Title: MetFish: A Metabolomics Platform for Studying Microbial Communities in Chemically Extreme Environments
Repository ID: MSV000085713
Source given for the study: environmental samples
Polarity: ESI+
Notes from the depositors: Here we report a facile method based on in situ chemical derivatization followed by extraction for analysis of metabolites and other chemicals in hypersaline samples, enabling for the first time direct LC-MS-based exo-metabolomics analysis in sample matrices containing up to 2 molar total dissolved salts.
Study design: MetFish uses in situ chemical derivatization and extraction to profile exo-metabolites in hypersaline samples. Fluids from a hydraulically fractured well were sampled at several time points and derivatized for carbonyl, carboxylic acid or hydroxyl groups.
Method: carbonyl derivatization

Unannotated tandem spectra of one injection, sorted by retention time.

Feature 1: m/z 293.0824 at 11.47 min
{[171.104,100]; [203.094,42]; [170.096,34]; [174.091,32]; [236.074,26]; [160.076,10]; [234.058,9]; [175.099,5]; [132.081,5]; [279.067,4]; [186.091,3]; [202.086,3]; [188.070,3]; [293.082,3]; [146.096,2]}

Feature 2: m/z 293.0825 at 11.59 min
{[171.104,100]; [203.094,40]; [170.096,34]; [174.091,32]; [236.074,24]; [160.076,10]; [234.058,9]; [132.081,5]; [175.099,5]; [279.067,4]; [186.091,3]; [202.086,3]; [188.070,3]; [293.082,2]}

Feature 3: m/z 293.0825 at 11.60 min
{[171.104,100]; [203.094,39]; [170.096,32]; [174.091,31]; [236.074,25]; [160.076,10]; [234.058,9]; [132.081,5]; [175.099,5]; [279.067,4]; [186.091,3]; [202.086,3]; [188.070,3]; [293.082,3]; [146.096,2]}

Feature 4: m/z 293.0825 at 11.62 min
{[171.104,100]; [203.094,40]; [170.096,36]; [174.091,32]; [236.074,25]; [160.076,10]; [234.058,9]; [175.099,5]; [132.081,5]; [279.067,4]; [186.091,4]; [293.082,3]; [202.086,3]; [188.070,3]; [146.096,2]}

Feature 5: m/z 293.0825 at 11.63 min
{[171.104,100]; [203.094,39]; [170.096,35]; [174.091,31]; [236.074,26]; [160.076,9]; [234.058,9]; [132.081,5]; [175.099,4]; [279.067,4]; [186.091,4]; [293.082,3]; [202.086,3]; [188.070,3]}

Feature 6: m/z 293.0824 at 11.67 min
{[171.104,100]; [203.094,38]; [170.096,32]; [174.091,29]; [236.074,26]; [160.076,10]; [234.058,8]; [132.081,5]; [175.099,4]; [279.067,4]; [186.091,3]; [202.086,3]; [188.070,3]; [293.082,3]; [146.096,2]}

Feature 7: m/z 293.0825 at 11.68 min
{[171.104,100]; [203.094,40]; [170.096,33]; [174.091,32]; [236.074,26]; [160.076,10]; [234.058,9]; [175.099,5]; [132.081,5]; [279.067,4]; [186.091,4]; [202.086,3]; [293.082,3]; [188.070,3]; [146.096,2]}

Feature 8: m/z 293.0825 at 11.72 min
{[171.104,100]; [203.094,39]; [170.096,32]; [174.091,29]; [236.074,26]; [160.076,10]; [234.058,9]; [175.099,5]; [132.081,5]; [279.067,4]; [186.091,3]; [202.086,3]; [188.070,3]; [293.082,2]}

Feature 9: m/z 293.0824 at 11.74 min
{[171.104,100]; [203.094,40]; [170.096,32]; [174.091,31]; [236.074,25]; [160.076,10]; [234.058,8]; [132.081,5]; [175.099,4]; [279.067,4]; [202.086,3]; [186.091,3]; [188.070,3]; [293.082,3]}

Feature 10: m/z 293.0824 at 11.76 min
{[171.104,100]; [203.094,37]; [170.096,34]; [174.091,31]; [236.074,25]; [160.076,9]; [234.058,9]; [175.099,5]; [132.081,4]; [279.067,4]; [186.091,4]; [202.086,3]; [293.082,3]; [188.070,3]; [146.096,2]}

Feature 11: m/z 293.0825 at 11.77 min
{[171.104,100]; [203.094,39]; [170.096,34]; [174.091,31]; [236.074,25]; [234.058,10]; [160.076,10]; [175.099,5]; [132.081,5]; [279.067,4]; [186.091,4]; [293.082,3]; [202.086,3]; [188.070,3]; [146.096,3]; [185.107,2]}

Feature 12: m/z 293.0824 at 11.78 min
{[171.104,100]; [203.094,40]; [170.096,33]; [174.091,32]; [236.074,26]; [160.076,10]; [234.058,8]; [175.099,5]; [132.081,4]; [279.067,4]; [186.091,4]; [202.086,3]; [188.070,3]; [293.082,3]; [146.096,2]}

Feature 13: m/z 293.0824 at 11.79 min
{[171.104,100]; [203.094,41]; [170.096,34]; [174.091,33]; [236.074,25]; [160.076,11]; [234.058,10]; [132.081,5]; [175.099,5]; [279.067,4]; [186.091,4]; [202.086,3]; [293.082,3]; [188.070,3]; [146.096,2]}

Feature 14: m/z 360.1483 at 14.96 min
{[185.107,100]; [360.148,53]; [126.090,29]; [249.069,15]; [112.087,13]; [186.111,7]; [89.060,3]}

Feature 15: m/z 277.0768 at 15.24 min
{[185.107,100]; [170.083,33]; [202.069,29]; [236.074,29]; [160.075,21]; [215.040,20]; [203.094,19]; [174.091,18]; [169.076,17]; [197.107,16]; [171.104,16]; [157.049,15]; [263.072,14]; [172.075,14]; [157.088,14]; [230.063,13]; [159.091,13]; [171.091,12]; [158.096,11]; [186.091,11]; [170.096,11]; [156.080,11]}

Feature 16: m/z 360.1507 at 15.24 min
{[185.107,100]; [126.090,34]; [360.149,23]; [249.069,13]; [112.087,13]; [186.111,6]; [84.056,3]; [170.083,2]}

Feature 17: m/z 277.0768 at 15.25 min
{[185.107,100]; [236.074,68]; [202.069,66]; [215.040,48]; [160.075,47]; [203.094,42]; [197.107,38]; [174.091,36]; [230.063,32]; [263.072,32]; [171.104,32]; [170.083,31]; [157.049,27]; [172.075,26]; [156.081,25]; [157.088,25]; [170.096,23]; [171.091,23]; [232.053,21]; [132.081,21]; [262.079,19]; [222.058,18]}

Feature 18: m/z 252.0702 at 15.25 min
{[252.067,100]; [236.061,83]; [237.044,76]; [237.064,12]; [171.104,11]; [250.053,8]; [170.096,6]; [238.048,5]; [89.060,5]; [73.029,4]; [174.091,3]; [157.076,2]; [169.088,2]; [235.065,2]; [123.080,2]}

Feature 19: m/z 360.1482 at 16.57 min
{[185.107,100]; [360.149,43]; [126.090,27]; [249.069,16]; [112.087,12]; [186.110,7]; [84.056,3]; [183.092,3]}

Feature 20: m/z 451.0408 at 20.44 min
{[451.041,100]; [359.084,25]; [387.080,6]; [315.094,6]; [170.096,6]; [331.090,4]; [423.045,3]; [406.991,3]; [228.047,3]; [370.078,3]; [360.089,2]; [323.118,2]; [314.026,2]; [174.091,2]; [200.052,2]; [199.110,2]; [299.040,1]; [407.997,1]; [436.018,1]; [256.043,1]; [234.058,1]; [372.057,1]}

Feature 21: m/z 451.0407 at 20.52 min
{[451.041,100]; [359.084,25]; [387.079,7]; [170.096,7]; [315.095,6]; [331.089,4]; [174.091,4]; [423.047,4]; [406.991,3]; [228.048,3]; [199.111,3]; [360.088,3]; [234.059,2]; [314.027,2]; [370.077,2]; [323.117,2]; [200.052,2]; [256.043,1]; [407.998,1]; [436.015,1]; [369.068,1]; [236.075,1]}

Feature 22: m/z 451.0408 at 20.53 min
{[451.041,100]; [359.085,24]; [170.096,9]; [315.094,6]; [387.079,5]; [174.092,4]; [423.045,3]; [331.090,3]; [228.048,3]; [406.992,3]; [199.111,3]; [360.089,3]; [323.118,2]; [370.077,2]; [314.026,2]; [200.052,2]; [234.057,2]; [308.094,1]; [299.040,1]; [436.018,1]; [256.041,1]; [186.092,1]}

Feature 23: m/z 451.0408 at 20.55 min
{[451.042,100]; [359.085,26]; [387.079,7]; [170.096,6]; [315.094,5]; [423.045,4]; [331.090,4]; [360.089,3]; [406.990,3]; [199.110,3]; [174.091,3]; [370.076,3]; [228.048,2]; [314.026,2]; [323.117,2]; [200.052,2]; [234.058,1]; [299.038,1]; [316.077,1]; [295.121,1]; [436.016,1]; [236.074,1]}

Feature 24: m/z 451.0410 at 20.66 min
{[451.042,100]; [359.085,27]; [170.096,7]; [315.095,6]; [387.079,6]; [423.046,4]; [331.091,4]; [406.991,3]; [199.136,3]; [199.110,3]; [360.089,3]; [174.091,3]; [228.047,3]; [370.077,3]; [323.118,2]; [314.028,2]; [184.112,2]; [200.053,2]; [299.039,1]; [234.058,1]; [202.085,1]; [72.045,1]}

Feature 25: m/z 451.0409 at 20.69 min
{[451.042,100]; [359.085,25]; [387.079,7]; [170.096,6]; [315.094,6]; [199.135,5]; [331.089,4]; [423.046,4]; [406.991,3]; [228.047,3]; [184.112,3]; [174.091,2]; [360.088,2]; [199.110,2]; [323.118,2]; [370.076,2]; [314.026,2]; [200.053,2]; [299.039,2]; [436.019,1]; [308.094,1]; [236.073,1]}

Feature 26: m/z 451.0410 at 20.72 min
{[451.042,100]; [359.085,23]; [199.135,8]; [387.080,6]; [170.096,5]; [315.095,4]; [331.090,4]; [184.112,4]; [423.046,3]; [406.993,3]; [370.075,3]; [174.091,3]; [323.118,2]; [228.048,2]; [314.026,2]; [360.088,2]; [199.110,2]; [299.040,1]; [200.053,1]; [324.175,1]; [234.059,1]; [398.179,1]}

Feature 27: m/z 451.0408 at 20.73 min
{[451.042,100]; [359.084,23]; [199.135,11]; [387.080,7]; [184.112,6]; [170.096,6]; [315.095,5]; [331.089,4]; [423.046,4]; [360.087,3]; [370.077,3]; [406.992,2]; [228.047,2]; [323.118,2]; [174.091,2]; [200.053,2]; [433.192,2]; [398.182,2]; [314.026,2]; [256.043,1]; [299.040,1]; [199.111,1]}

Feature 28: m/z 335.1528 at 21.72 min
{[277.100,100]; [236.074,23]; [171.104,20]; [262.077,15]; [278.103,10]; [237.077,9]; [170.096,7]; [203.094,6]; [174.091,5]; [221.050,5]; [234.059,4]; [172.107,3]}

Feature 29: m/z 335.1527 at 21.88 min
{[277.100,100]; [171.104,18]; [236.074,15]; [262.077,13]; [278.104,9]; [203.094,6]; [237.077,6]; [170.097,6]; [174.091,5]; [234.059,4]; [221.051,3]}

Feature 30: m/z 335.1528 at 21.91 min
{[277.100,100]; [171.104,18]; [262.077,15]; [236.074,12]; [278.103,9]; [170.096,6]; [237.077,5]; [203.094,4]; [174.092,4]; [234.058,3]; [221.050,2]}

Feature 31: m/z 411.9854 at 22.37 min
{[171.104,100]; [203.094,46]; [174.091,20]; [411.986,13]; [172.108,13]; [160.076,11]; [204.097,6]; [132.081,5]; [236.074,5]; [175.099,5]; [156.081,4]; [396.964,4]; [188.071,3]; [170.097,2]}

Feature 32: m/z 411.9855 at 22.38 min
{[171.104,100]; [203.094,45]; [174.091,21]; [411.986,15]; [172.108,13]; [160.076,11]; [175.099,6]; [204.097,6]; [132.081,5]; [236.074,4]; [396.963,3]; [156.080,3]; [188.070,3]}

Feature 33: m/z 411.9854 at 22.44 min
{[171.104,100]; [203.094,43]; [174.091,20]; [411.986,14]; [172.108,12]; [160.076,10]; [175.099,6]; [204.097,5]; [236.074,5]; [132.081,5]; [156.081,4]; [188.070,4]; [396.962,3]}

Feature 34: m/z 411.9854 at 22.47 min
{[171.104,100]; [203.094,44]; [174.091,19]; [411.987,13]; [172.108,11]; [160.076,9]; [204.098,6]; [175.098,5]; [132.081,5]; [156.081,5]; [236.074,4]; [396.963,3]; [188.070,3]}

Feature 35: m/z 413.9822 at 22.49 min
{[171.104,100]; [203.094,46]; [172.108,28]; [174.091,22]; [413.983,13]; [204.097,11]; [160.076,10]; [175.097,7]; [132.081,6]; [188.070,4]; [236.074,4]; [156.081,3]; [398.958,3]; [161.079,3]; [170.096,2]}

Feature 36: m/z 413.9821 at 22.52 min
{[171.104,100]; [203.094,40]; [172.108,25]; [174.091,20]; [413.983,14]; [160.075,11]; [204.097,10]; [175.097,7]; [132.081,5]; [156.081,4]; [236.075,4]; [398.962,3]; [188.070,3]; [170.096,2]}

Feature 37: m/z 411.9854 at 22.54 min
{[171.104,100]; [203.094,44]; [174.091,20]; [172.108,14]; [411.986,13]; [160.076,12]; [175.098,7]; [204.097,6]; [132.081,5]; [236.074,5]; [156.081,4]; [188.071,4]; [396.963,3]; [170.096,3]}

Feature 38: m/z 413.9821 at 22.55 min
{[171.104,100]; [203.094,45]; [172.108,28]; [174.091,22]; [413.983,14]; [160.076,11]; [204.097,11]; [175.097,8]; [132.081,6]; [156.081,4]; [236.074,4]; [398.957,3]; [188.070,3]; [170.097,2]; [161.079,2]}

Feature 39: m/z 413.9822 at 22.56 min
{[171.104,100]; [203.094,43]; [172.108,27]; [174.091,20]; [413.983,14]; [204.097,11]; [160.075,10]; [175.098,7]; [132.081,5]; [236.074,4]; [156.081,3]; [188.070,3]; [398.957,3]; [170.096,3]; [173.111,2]}

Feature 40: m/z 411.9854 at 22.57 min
{[171.104,100]; [203.094,44]; [174.091,19]; [411.986,13]; [172.107,13]; [160.076,10]; [204.097,6]; [175.098,6]; [132.081,5]; [236.074,4]; [156.080,4]; [188.070,3]; [396.964,3]; [170.096,3]}

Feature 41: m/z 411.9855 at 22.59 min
{[171.104,100]; [203.094,42]; [174.091,21]; [172.108,14]; [411.986,14]; [160.076,10]; [175.099,6]; [204.098,6]; [132.081,5]; [236.074,4]; [396.964,3]; [156.081,3]; [188.070,3]; [170.097,3]}

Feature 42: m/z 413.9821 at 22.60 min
{[171.104,100]; [203.094,45]; [172.108,24]; [174.091,22]; [413.983,14]; [204.097,13]; [160.076,11]; [175.097,8]; [132.081,5]; [236.074,5]; [156.081,4]; [398.960,3]; [188.071,3]; [170.097,3]; [173.111,2]; [161.079,2]}

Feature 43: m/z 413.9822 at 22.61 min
{[171.104,100]; [203.094,43]; [172.108,22]; [174.091,20]; [413.984,14]; [204.097,11]; [160.076,10]; [175.096,7]; [132.081,6]; [188.070,4]; [156.081,4]; [398.961,3]; [236.073,3]}

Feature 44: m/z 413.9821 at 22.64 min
{[171.104,100]; [203.094,44]; [172.108,24]; [174.091,23]; [413.983,13]; [160.076,11]; [204.097,11]; [175.098,8]; [132.081,6]; [236.074,4]; [156.080,4]; [398.960,4]; [161.079,2]; [188.071,2]}

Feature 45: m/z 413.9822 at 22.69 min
{[171.104,100]; [203.094,45]; [172.108,23]; [174.091,21]; [413.983,15]; [160.075,12]; [204.097,10]; [175.098,7]; [132.081,5]; [236.074,4]; [188.071,3]; [156.081,3]; [398.960,2]; [173.111,2]; [161.079,2]}

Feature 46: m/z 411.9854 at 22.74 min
{[171.104,100]; [203.094,44]; [174.091,22]; [411.986,14]; [172.108,12]; [160.075,12]; [175.099,5]; [132.081,5]; [204.097,4]; [236.074,4]; [396.965,4]; [188.071,3]; [156.080,3]}

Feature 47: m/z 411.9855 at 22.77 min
{[171.104,100]; [203.094,42]; [174.091,21]; [411.986,13]; [160.076,9]; [172.108,9]; [175.098,6]; [236.074,5]; [132.081,4]; [396.964,4]; [204.097,4]; [156.080,3]; [188.071,3]; [170.096,2]}

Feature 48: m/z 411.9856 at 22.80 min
{[171.104,100]; [203.094,45]; [174.091,20]; [411.986,14]; [172.107,12]; [160.075,10]; [175.098,6]; [132.081,6]; [204.097,5]; [236.074,5]; [396.963,3]; [156.081,3]; [188.070,3]; [170.097,2]}

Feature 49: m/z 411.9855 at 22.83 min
{[171.104,100]; [203.094,42]; [174.091,21]; [411.986,17]; [172.108,10]; [160.076,10]; [236.074,6]; [204.097,5]; [132.081,5]; [175.098,5]; [156.081,3]; [396.962,3]; [188.070,3]; [170.096,3]}

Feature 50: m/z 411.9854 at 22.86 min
{[171.104,100]; [203.094,44]; [174.091,20]; [411.986,16]; [172.108,12]; [160.076,11]; [175.099,6]; [132.081,6]; [236.074,5]; [204.097,5]; [396.962,4]; [188.071,3]; [170.097,3]; [156.081,3]; [187.099,2]}

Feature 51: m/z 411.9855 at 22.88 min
{[171.104,100]; [203.094,45]; [174.091,21]; [411.986,16]; [160.076,11]; [172.108,10]; [132.081,6]; [175.099,6]; [204.097,5]; [236.074,5]; [156.081,4]; [396.961,3]; [170.097,3]; [188.070,3]; [187.099,2]}

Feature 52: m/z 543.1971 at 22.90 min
{[263.097,100]; [234.058,67]; [206.063,23]; [338.178,21]; [219.071,13]; [218.063,12]; [264.103,6]; [323.154,4]; [339.180,3]; [371.121,3]; [357.142,3]}

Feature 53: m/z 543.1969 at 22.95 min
{[263.097,100]; [234.058,85]; [206.063,39]; [338.177,27]; [218.063,14]; [219.071,13]; [264.100,8]; [235.061,6]; [323.154,6]; [371.121,4]; [339.181,4]; [204.047,2]}

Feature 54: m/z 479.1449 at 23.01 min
{[338.178,100]; [323.154,25]; [371.121,13]; [339.181,12]; [356.098,10]; [324.158,3]; [386.144,3]; [211.123,2]; [430.170,2]}

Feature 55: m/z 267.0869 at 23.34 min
{[251.060,100]; [222.073,34]; [252.063,30]; [171.104,28]; [207.050,21]; [267.085,18]; [221.064,14]; [223.078,10]; [157.089,8]; [172.076,8]; [172.108,7]; [208.054,5]; [206.042,4]; [220.078,4]; [156.081,4]; [173.111,4]; [170.097,4]; [253.057,3]; [203.094,3]; [174.091,3]}

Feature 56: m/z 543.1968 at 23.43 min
{[234.058,100]; [206.063,41]; [263.097,38]; [338.177,37]; [323.154,7]; [218.063,7]; [235.062,5]; [371.120,5]; [357.142,5]; [219.071,5]; [264.102,4]; [339.180,4]; [204.048,4]; [217.055,3]; [342.094,3]; [370.149,2]}

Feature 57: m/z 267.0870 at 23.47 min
{[251.061,100]; [252.064,30]; [267.087,20]; [222.073,18]; [171.104,16]; [207.050,11]; [157.089,10]; [172.076,7]; [221.064,6]; [172.108,6]; [223.078,4]; [170.096,3]; [206.043,3]; [208.054,3]; [203.094,2]; [253.057,2]; [156.081,2]}

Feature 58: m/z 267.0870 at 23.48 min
{[251.061,100]; [252.064,19]; [222.074,16]; [171.104,16]; [267.086,12]; [207.050,9]; [157.089,7]; [221.065,6]; [172.076,6]; [170.096,4]; [172.108,3]; [223.078,3]; [253.056,2]}

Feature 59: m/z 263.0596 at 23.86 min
{[220.079,100]; [219.071,32]; [171.104,28]; [205.055,26]; [249.081,20]; [145.076,11]; [218.063,11]; [171.091,9]; [144.081,6]; [203.094,5]; [156.068,5]; [174.013,3]; [204.048,3]; [143.060,3]; [174.091,3]; [236.074,2]}

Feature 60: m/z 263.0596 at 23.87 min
{[220.079,100]; [219.071,35]; [171.104,28]; [205.055,28]; [249.081,21]; [145.076,15]; [218.063,13]; [171.091,12]; [144.081,8]; [156.068,6]; [203.094,5]; [143.060,4]; [204.048,3]; [174.013,3]; [174.091,3]; [155.060,3]; [236.074,2]; [187.099,2]; [202.069,2]}
